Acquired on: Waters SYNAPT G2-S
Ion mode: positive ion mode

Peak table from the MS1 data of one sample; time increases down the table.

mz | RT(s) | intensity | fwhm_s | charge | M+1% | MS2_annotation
237.637 | 538 | 4.8e2 | 1 | - | - |
408.221 | 538 | 5.9e2 | 1 | - | - |
408.218 | 546 | 5.4e2 | 3 | - | - |
161.027 | 551 | 5.6e2 | 4 | - | - |
407.222 | 553 | 7.0e2 | 19 | - | - |
432.253 | 558 | 5.0e2 | 5 | - | - |
237.636 | 559 | 5.3e2 | 3 | - | - |
231.635 | 561 | 5.1e2 | 1 | - | - |
161.028 | 562 | 5.5e2 | 3 | - | - |
161.027 | 572 | 6.1e2 | 3 | - | - |
237.637 | 576 | 5.3e2 | 1 | 2 | 31 |
408.219 | 578 | 5.2e2 | 2 | - | - |
189.058 | 585 | 5.0e2 | 2 | - | - |
408.223 | 593 | 4.8e2 | 4 | 1 | 21 |
231.636 | 594 | 6.1e2 | 3 | - | - |
161.027 | 598 | 5.3e2 | 2 | - | - |
69.034 | 599 | 5.3e2 | 3 | - | - |
231.636 | 604 | 6.2e2 | 4 | - | - |
189.058 | 610 | 4.8e2 | 3 | - | - |
433.238 | 614 | 5.8e2 | 1 | - | - |
161.027 | 618 | 6.4e2 | 11 | - | - |
231.637 | 622 | 5.1e2 | 4 | - | - |
229.051 | 624 | 2.6e3 | 161 | - | - |
231.637 | 629 | 5.2e2 | 2 | - | - |
408.223 | 629 | 4.9e2 | 5 | - | - |
477.264 | 629 | 5.7e2 | 5 | - | - |
432.253 | 632 | 6.5e2 | 16 | - | - |
237.636 | 636 | 5.2e2 | 2 | - | - |
147.012 | 637 | 3.3e3 | 171 | - | - |
433.242 | 638 | 6.4e2 | 1 | - | - |
237.636 | 640 | 6.1e2 | 2 | - | - |
463.248 | 644 | 4.8e2 | 5 | - | - |
432.254 | 645 | 7.3e2 | 10 | 1 | 41 |
434.236 | 651 | 5.7e2 | 3 | - | - |
477.263 | 654 | 7.7e2 | 17 | - | - |
161.027 | 655 | 5.9e2 | 15 | - | - |
408.221 | 656 | 5.2e2 | 1 | - | - |
449.232 | 658 | 5.5e2 | 10 | - | - |
352.198 | 662 | 6.3e2 | 2 | - | - |
434.235 | 665 | 5.6e2 | 3 | - | - |
449.235 | 666 | 4.9e2 | 1 | - | - |
434.236 | 670 | 7.1e2 | 4 | - | - |
352.198 | 672 | 6.7e2 | 3 | - | - |
351.196 | 672 | 2.8e3 | 50 | - | - |
408.223 | 679 | 7.9e2 | 3 | - | - |
433.240 | 680 | 9.5e2 | 2 | - | - |
407.222 | 681 | 2.0e3 | 52 | - | - |
434.236 | 682 | 5.3e2 | 3 | - | - |
161.027 | 682 | 5.2e2 | 7 | - | - |
463.249 | 683 | 6.0e2 | 4 | - | - |
434.233 | 688 | 5.1e2 | 7 | - | - |
449.236 | 689 | 4.9e2 | 2 | - | - |
161.027 | 692 | 5.3e2 | 2 | 1 | 17 |
463.248 | 696 | 6.2e2 | 7 | - | - |
352.198 | 696 | 6.0e2 | 15 | - | - |
434.235 | 697 | 5.9e2 | 5 | - | - |
408.222 | 710 | 4.9e2 | 2 | - | - |
434.236 | 717 | 6.7e2 | 3 | 1 | 25 |
213.161 | 728 | 5.4e2 | 2 | - | - |
433.255 | 731 | 6.1e2 | 1 | - | - |
493.259 | 732 | 5.7e2 | 5 | - | - |
478.266 | 734 | 5.2e2 | 6 | - | - |
434.236 | 735 | 5.9e2 | 3 | - | - |
291.138 | 735 | 4.9e2 | 2 | - | - |
493.256 | 737 | 4.8e2 | 2 | - | - |
493.258 | 740 | 4.8e2 | 6 | - | - |
432.253 | 745 | 1.6e3 | 16 | - | - |
254.165 | 746 | 5.4e2 | 1 | - | - |
434.242 | 747 | 5.3e2 | 2 | - | - |
434.237 | 749 | 7.3e2 | 1 | - | - |
449.233 | 750 | 7.4e2 | 15 | 1 | 31 |
434.239 | 751 | 6.5e2 | 3 | - | - |
434.239 | 754 | 5.5e2 | 6 | - | - |
434.242 | 759 | 5.9e2 | 3 | - | - |
418.239 | 760 | 5.9e2 | 2 | 1 | 22 |
478.267 | 769 | 6.0e2 | 5 | - | - |
433.257 | 769 | 5.9e2 | 7 | - | - |
478.264 | 771 | 6.9e2 | 3 | - | - |
433.256 | 773 | 6.2e2 | 1 | - | - |
449.230 | 781 | 5.5e2 | 4 | - | - |
478.268 | 784 | 7.1e2 | 2 | - | - |
464.250 | 784 | 5.6e2 | 2 | - | - |
325.195 | 788 | 5.9e2 | 2 | - | - |
464.248 | 790 | 4.8e2 | 1 | - | - |
464.252 | 790 | 5.8e2 | 6 | - | - |
260.165 | 794 | 5.5e2 | 12 | - | - |
254.165 | 795 | 7.0e2 | 5 | - | - |
397.285 | 795 | 5.4e2 | 1 | - | - |
732.120 | 795 | 5.9e2 | 3 | - | - |
688.158 | 797 | 6.8e3 | 7 | 1 | 25 | C21H35N7O13P2S [M+H]+
710.139 | 797 | 1.2e3 | 8 | - | - |
732.125 | 797 | 5.1e2 | 2 | 1 | 27 |
507.322 | 799 | 6.0e2 | 10 | 1 | 34 |
432.282 | 800 | 5.0e2 | 5 | - | - |
493.258 | 802 | 7.5e2 | 2 | - | - |
397.282 | 802 | 5.7e2 | 10 | - | - |
325.195 | 802 | 4.9e2 | 6 | 2 | 36 |
464.251 | 803 | 6.5e2 | 10 | 1 | 37 |
423.254 | 804 | 7.3e2 | 6 | - | - |
479.268 | 809 | 5.0e2 | 2 | - | - |
325.197 | 810 | 5.9e2 | 3 | 1 | 23 |
254.165 | 813 | 6.5e2 | 7 | - | - |
544.308 | 820 | 5.9e2 | 3 | - | - |
435.250 | 820 | 5.0e2 | 4 | - | - |
519.322 | 820 | 5.0e2 | 6 | - | - |
418.238 | 820 | 1.4e3 | 32 | - | - |
325.198 | 821 | 5.5e2 | 4 | - | - |
449.232 | 823 | 5.1e2 | 7 | - | - |
435.240 | 824 | 8.1e2 | 2 | - | - |
135.069 | 825 | 6.0e2 | 4 | - | - |
167.095 | 826 | 5.0e2 | 2 | - | - |
180.127 | 826 | 1.1e3 | 5 | - | - |
317.199 | 826 | 6.5e2 | 1 | - | - |
485.279 | 827 | 4.8e2 | 5 | - | - |
476.308 | 827 | 7.1e2 | 4 | - | - |
435.246 | 827 | 6.4e2 | 7 | - | - |
476.279 | 827 | 4.8e2 | 1 | - | - |
544.306 | 828 | 5.9e2 | 3 | 1 | 36 |
519.323 | 829 | 4.9e2 | 6 | - | - |
464.251 | 833 | 1.5e3 | 18 | - | - |
435.237 | 834 | 8.1e2 | 5 | - | - |
463.248 | 834 | 5.1e3 | 54 | - | - |
519.326 | 836 | 4.8e2 | 2 | - | - |
388.182 | 837 | 5.0e2 | 2 | - | - |
479.271 | 837 | 6.1e2 | 1 | - | - |
433.259 | 839 | 1.8e3 | 7 | 1 | 28 |
388.180 | 839 | 8.4e2 | 4 | - | - |
435.254 | 840 | 6.0e2 | 6 | - | - |
387.196 | 841 | 6.8e2 | 7 | 1 | 20 |
317.201 | 841 | 5.9e2 | 2 | 1 | 16 |
435.247 | 842 | 1.0e3 | 2 | - | - |
435.238 | 843 | 1.2e3 | 10 | - | - |
433.259 | 844 | 1.9e3 | 7 | - | - |
520.332 | 844 | 1.1e3 | 4 | 1 | 20 |
419.222 | 844 | 4.8e2 | 20 | 1 | 31 |
507.326 | 844 | 6.8e2 | 4 | - | - |
351.199 | 847 | 5.0e2 | 3 | - | - |
435.244 | 847 | 1.2e3 | 4 | - | - |
544.302 | 848 | 7.2e2 | 2 | - | - |
489.263 | 848 | 8.6e2 | 9 | - | - |
499.294 | 849 | 4.9e2 | 8 | - | - |
563.319 | 851 | 6.8e2 | 4 | - | - |
620.302 | 851 | 5.1e2 | 5 | 1 | 37 |
435.251 | 851 | 9.1e2 | 6 | - | - |
539.248 | 851 | 5.7e2 | 3 | 1 | 33 |
433.260 | 852 | 1.4e3 | 3 | - | - |
419.227 | 855 | 5.1e2 | 2 | - | - |
435.244 | 856 | 1.3e3 | 2 | - | - |
539.245 | 856 | 5.3e2 | 3 | - | - |
237.635 | 856 | 4.7e2 | 2 | - | - |
435.239 | 857 | 1.4e3 | 5 | - | - |
563.318 | 857 | 5.0e2 | 7 | - | - |
231.636 | 857 | 9.0e2 | 6 | - | - |
254.165 | 857 | 2.4e3 | 11 | 2 | 38 |
507.322 | 857 | 1.8e3 | 31 | 1 | 43 |
564.359 | 857 | 9.3e2 | 4 | - | - |
434.241 | 858 | 4.1e3 | 46 | - | - |
479.265 | 861 | 1.6e3 | 9 | - | - |
432.254 | 862 | 1.3e4 | 51 | 1 | 12 |
237.635 | 862 | 5.7e2 | 2 | - | - |
562.316 | 862 | 1.5e3 | 16 | - | - |
260.666 | 862 | 6.4e2 | 8 | - | - |
476.249 | 862 | 5.0e2 | 5 | - | - |
430.238 | 862 | 6.7e2 | 2 | - | - |
407.223 | 863 | 4.7e2 | 2 | - | - |
479.271 | 863 | 1.2e3 | 2 | - | - |
237.636 | 864 | 7.0e2 | 2 | - | - |
260.165 | 864 | 2.2e3 | 11 | 1 | 12 |
435.238 | 864 | 8.7e2 | 3 | - | - |
317.701 | 864 | 5.6e2 | 3 | - | - |
519.322 | 864 | 2.2e3 | 10 | - | - |
435.244 | 865 | 1.3e3 | 3 | - | - |
432.206 | 865 | 8.8e2 | 6 | - | - |
388.183 | 866 | 5.2e2 | 3 | - | - |
433.239 | 866 | 1.8e4 | 46 | - | - |
520.325 | 866 | 6.7e2 | 8 | - | - |
475.248 | 868 | 1.4e3 | 40 | - | - |
388.179 | 868 | 7.7e2 | 6 | - | - |
608.387 | 868 | 6.4e2 | 4 | - | - |
237.637 | 868 | 7.3e2 | 5 | - | - |
545.308 | 868 | 7.2e2 | 5 | - | - |
608.380 | 868 | 5.3e2 | 3 | - | - |
499.296 | 868 | 7.8e2 | 14 | - | - |
478.267 | 869 | 5.4e3 | 43 | - | - |
433.259 | 869 | 1.8e3 | 13 | - | - |
545.310 | 869 | 8.0e2 | 5 | - | - |
435.234 | 869 | 7.5e2 | 2 | - | - |
539.247 | 871 | 5.2e2 | 8 | - | - |
520.319 | 873 | 4.9e2 | 3 | 1 | 29 |
435.242 | 874 | 9.1e2 | 5 | - | - |
273.169 | 874 | 5.0e2 | 5 | - | - |
476.247 | 874 | 5.9e2 | 2 | - | - |
371.201 | 874 | 5.2e2 | 2 | 1 | 25 |
477.264 | 875 | 2.2e4 | 47 | - | - |
489.265 | 877 | 1.0e3 | 19 | 1 | 29 |
652.412 | 877 | 8.0e2 | 3 | 1 | 27 |
260.666 | 879 | 6.3e2 | 5 | - | - |
476.249 | 879 | 4.7e2 | 2 | - | - |
382.292 | 881 | 6.5e2 | 1 | - | - |
296.694 | 881 | 5.9e2 | 5 | - | - |
